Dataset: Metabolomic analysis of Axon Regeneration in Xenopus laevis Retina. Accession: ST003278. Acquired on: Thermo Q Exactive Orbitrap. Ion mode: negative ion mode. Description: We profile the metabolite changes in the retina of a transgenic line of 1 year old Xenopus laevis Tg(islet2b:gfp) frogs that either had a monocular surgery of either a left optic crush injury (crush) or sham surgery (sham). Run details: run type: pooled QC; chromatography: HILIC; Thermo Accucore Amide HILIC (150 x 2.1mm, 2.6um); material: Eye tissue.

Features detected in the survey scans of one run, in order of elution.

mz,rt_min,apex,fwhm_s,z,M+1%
282.0674,14.53,2.3e3,15,-,-
253.8269,14.53,2.2e3,17,-,-
261.8134,14.53,2.1e3,12,-,-
209.0614,14.53,2.1e3,14,-,-
221.0527,14.53,2.1e3,14,-,-
135.0749,14.53,1.8e3,7,-,-
127.8963,14.53,1.8e3,12,-,-
189.9310,14.53,1.6e3,24,-,-
154.8799,14.53,1.6e3,9,-,-
168.8314,14.53,1.6e3,15,-,-
163.8967,14.53,1.5e3,19,-,-
130.9566,14.53,1.5e3,27,-,-
228.0643,14.53,1.3e3,8,-,-
231.9212,14.53,1.2e3,15,-,-
384.1610,14.53,1.1e3,11,-,-
225.8464,14.53,1.1e3,12,-,-
326.0581,14.53,1.1e3,17,-,-
200.8680,14.53,1.1e3,30,-,-
265.9509,14.53,9.6e2,25,-,-
137.9659,14.53,7.4e2,15,-,-
328.1281,14.53,6.7e2,7,-,-
172.8705,14.53,5.8e2,17,-,-
251.1151,14.53,5.4e2,10,-,-
333.7998,14.56,8.5e2,19,-,-
236.0807,14.58,6.1e2,13,-,-
237.0993,14.61,4.1e2,20,-,-
136.8908,14.66,2.4e4,13,-,-
160.8412,14.66,1.6e4,13,-,-
135.8938,14.66,9.6e3,16,-,-
993.6283,14.69,6.2e2,12,-,-
180.9725,14.72,2.3e4,8,-,-
205.8394,14.72,2.2e4,8,-,-
207.8364,14.72,2.0e4,7,-,-
127.0003,14.72,1.9e4,7,-,-
144.9226,14.72,1.7e4,15,-,-
421.2272,14.72,1.6e4,10,-,-
248.9606,14.72,1.1e4,8,-,-
129.9748,14.72,1.0e4,8,-,-
223.8493,14.72,9.5e3,7,-,-
182.0220,14.72,8.9e3,10,-,-
125.8993,14.72,8.2e3,7,-,-
164.8360,14.72,7.4e3,8,-,-
262.9764,14.72,6.5e3,7,-,-
124.0064,14.72,5.8e3,7,-,-
196.9466,14.72,4.1e3,8,-,-
264.9348,14.72,3.4e3,12,-,-
238.9317,14.72,3.4e3,8,-,-
311.1691,14.72,3.3e3,8,-,-
91.0006,14.72,2.9e3,13,-,-
137.0082,14.72,2.7e3,10,-,-
215.0326,14.72,2.5e3,6,-,-
221.0528,14.72,2.2e3,8,-,-
197.9628,14.72,2.1e3,10,-,-
146.0314,14.72,2.0e3,10,-,-
172.0913,14.72,2.0e3,17,-,-
221.8004,14.72,1.9e3,12,-,-
116.9714,14.72,1.9e3,12,-,-
306.9195,14.72,1.6e3,55,-,-
186.9177,14.72,1.6e3,12,-,-
176.8167,14.72,1.1e3,24,-,-
209.0040,14.72,9.6e2,24,-,-
443.6786,14.72,8.3e2,15,-,-
304.9792,14.72,6.7e2,22,-,-
142.9089,14.81,4.2e3,6,-,-
362.9702,14.83,4.9e2,15,-,-
159.9936,14.86,5.6e2,28,-,-
162.8382,14.91,1.5e4,23,-,-
164.8388,14.91,9.5e3,7,-,-
259.8165,14.91,8.1e3,9,-,-
125.8993,14.91,5.9e3,7,-,-
164.8352,14.91,5.6e3,9,-,-
240.0047,14.91,4.8e3,9,-,-
211.9731,14.91,4.8e3,7,-,-
307.9902,14.91,4.7e3,9,-,-
163.9879,14.91,3.6e3,7,-,-
316.9482,14.91,2.9e3,7,-,-
120.9268,14.91,2.6e3,20,-,-
238.0930,14.91,2.1e3,10,-,-
196.0378,14.91,1.8e3,7,-,-
309.9875,14.91,1.8e3,14,-,-
182.8788,14.91,1.6e3,9,-,-
160.9348,14.91,1.4e3,25,-,-
128.9586,14.93,1.3e4,12,-,-
123.9010,14.93,1.3e4,7,-,-
127.0003,14.93,6.9e3,7,-,-
118.9297,14.93,4.3e3,9,-,-
231.9316,14.93,2.9e3,7,-,-
270.0654,14.93,2.0e3,9,-,-
